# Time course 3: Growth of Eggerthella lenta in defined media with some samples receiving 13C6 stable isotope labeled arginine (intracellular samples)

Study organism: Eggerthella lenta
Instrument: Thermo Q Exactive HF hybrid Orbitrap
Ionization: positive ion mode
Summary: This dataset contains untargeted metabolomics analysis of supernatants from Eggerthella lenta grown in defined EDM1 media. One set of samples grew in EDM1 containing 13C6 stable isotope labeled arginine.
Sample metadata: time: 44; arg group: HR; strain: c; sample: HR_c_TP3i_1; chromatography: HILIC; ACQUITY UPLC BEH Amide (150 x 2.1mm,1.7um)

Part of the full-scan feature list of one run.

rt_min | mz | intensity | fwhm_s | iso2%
4.96 | 196.220 | 8.3e4 | 46 | -
4.96 | 277.860 | 5.9e4 | 35 | -
4.96 | 214.126 | 5.8e4 | 3 | -
4.96 | 135.121 | 4.6e4 | 11 | -
4.96 | 182.118 | 4.0e4 | 6 | -
4.96 | 133.099 | 3.9e4 | 7 | -
4.97 | 172.153 | 9.0e4 | 16 | -
4.97 | 195.123 | 8.1e4 | 20 | -
4.97 | 649.402 | 7.5e4 | 3 | -
4.97 | 667.013 | 6.5e4 | 5 | -
4.97 | 140.967 | 5.5e4 | 8 | -
4.98 | 147.952 | 4.7e4 | 5 | -
4.98 | 269.223 | 4.6e4 | 5 | -
4.98 | 437.797 | 3.9e4 | 19 | -
4.99 | 389.254 | 7.5e4 | 9 | -
4.99 | 121.076 | 7.5e4 | 4 | -
4.99 | 103.131 | 6.3e4 | 11 | -
4.99 | 165.114 | 6.3e4 | 4 | -
4.99 | 313.929 | 4.4e4 | 12 | -
4.99 | 649.202 | 4.4e4 | 4 | -
4.99 | 117.139 | 4.0e4 | 4 | -
5.00 | 196.180 | 2.4e5 | 16 | -
5.00 | 99.014 | 1.3e5 | 4 | -
5.00 | 198.196 | 1.0e5 | 4 | -
5.00 | 97.973 | 6.2e4 | 10 | -
5.00 | 78.042 | 5.8e4 | 13 | -
5.00 | 304.903 | 4.9e4 | 8 | -
5.00 | 88.022 | 4.5e4 | 7 | -
5.01 | 89.507 | 2.9e5 | 37 | -
5.01 | 343.296 | 2.2e5 | 6 | -
5.01 | 562.344 | 7.1e4 | 15 | -
5.01 | 583.377 | 6.2e4 | 7 | -
5.01 | 112.967 | 5.3e4 | 11 | -
5.01 | 197.001 | 4.8e4 | 8 | -
5.01 | 168.920 | 4.1e4 | 19 | -
5.02 | 303.174 | 2.5e5 | 12 | -
5.02 | 214.972 | 1.4e5 | 18 | -
5.02 | 60.058 | 9.1e4 | 7 | -
5.02 | 77.999 | 8.1e4 | 34 | -
5.02 | 70.942 | 6.0e4 | 57 | -
5.02 | 667.213 | 5.2e4 | 4 | -
5.02 | 184.134 | 4.3e4 | 18 | -
5.02 | 187.985 | 4.2e4 | 7 | -
5.02 | 194.159 | 4.0e4 | 4 | -
5.03 | 60.081 | 2.2e5 | 4 | -
5.03 | 182.976 | 1.7e5 | 20 | -
5.03 | 141.966 | 1.4e5 | 2 | -
5.03 | 197.168 | 8.5e4 | 5 | -
5.03 | 214.131 | 7.3e4 | 15 | -
5.03 | 182.165 | 6.3e4 | 11 | -
5.03 | 702.435 | 5.7e4 | 4 | -
5.03 | 223.054 | 5.4e4 | 11 | -
5.03 | 182.940 | 5.2e4 | 30 | -
5.03 | 233.122 | 4.8e4 | 11 | -
5.03 | 260.151 | 4.6e4 | 14 | -
5.03 | 309.896 | 4.5e4 | 3 | -
5.03 | 127.087 | 4.3e4 | 27 | -
5.04 | 158.024 | 1.2e5 | 6 | -
5.04 | 61.011 | 1.1e5 | 3 | -
5.05 | 215.105 | 9.9e4 | 4 | -
5.05 | 218.175 | 8.3e4 | 5 | -
5.05 | 711.239 | 4.1e4 | 4 | -
5.05 | 214.059 | 1.0e5 | 19 | -
5.06 | 78.042 | 5.3e4 | 11 | -
5.07 | 196.118 | 6.1e4 | 11 | -
5.07 | 158.019 | 4.4e4 | 6 | -
5.08 | 134.111 | 2.3e5 | 4 | -
5.08 | 214.150 | 2.3e5 | 3 | -
5.08 | 214.067 | 2.3e5 | 7 | -
5.08 | 196.162 | 2.1e5 | 4 | -
5.08 | 182.978 | 1.5e5 | 15 | -
5.08 | 141.953 | 1.4e5 | 20 | -
5.08 | 196.156 | 1.1e5 | 5 | -
5.08 | 130.098 | 7.6e4 | 2 | -
5.08 | 292.212 | 6.6e4 | 4 | -
5.08 | 214.054 | 6.2e4 | 8 | -
5.08 | 213.868 | 4.9e4 | 3 | -
5.09 | 73.065 | 2.5e5 | 20 | -
5.09 | 140.967 | 5.1e4 | 4 | -
5.09 | 434.822 | 4.3e4 | 6 | -
5.10 | 146.097 | 4.2e4 | 6 | -
5.10 | 184.181 | 3.9e4 | 7 | -
5.11 | 143.959 | 4.5e5 | 6 | -
5.11 | 127.098 | 1.0e5 | 3 | -
5.11 | 196.188 | 8.1e4 | 15 | -
5.11 | 141.969 | 7.0e4 | 4 | -
5.11 | 183.001 | 6.4e4 | 7 | -
5.11 | 584.357 | 5.5e4 | 30 | -
5.11 | 132.115 | 4.5e4 | 3 | -
5.12 | 215.105 | 1.2e5 | 4 | -
5.12 | 214.212 | 5.5e4 | 6 | -
5.12 | 194.159 | 4.4e4 | 5 | -
5.12 | 74.100 | 3.9e4 | 4 | -
5.13 | 183.031 | 5.3e4 | 12 | -
5.14 | 97.514 | 1.6e5 | 39 | -
5.14 | 175.119 | 9.5e4 | 43 | -
5.14 | 625.056 | 7.2e4 | 5 | -
5.14 | 209.946 | 6.4e4 | 108 | -
5.14 | 122.964 | 5.1e4 | 13 | -
5.15 | 214.029 | 2.1e5 | 4 | -
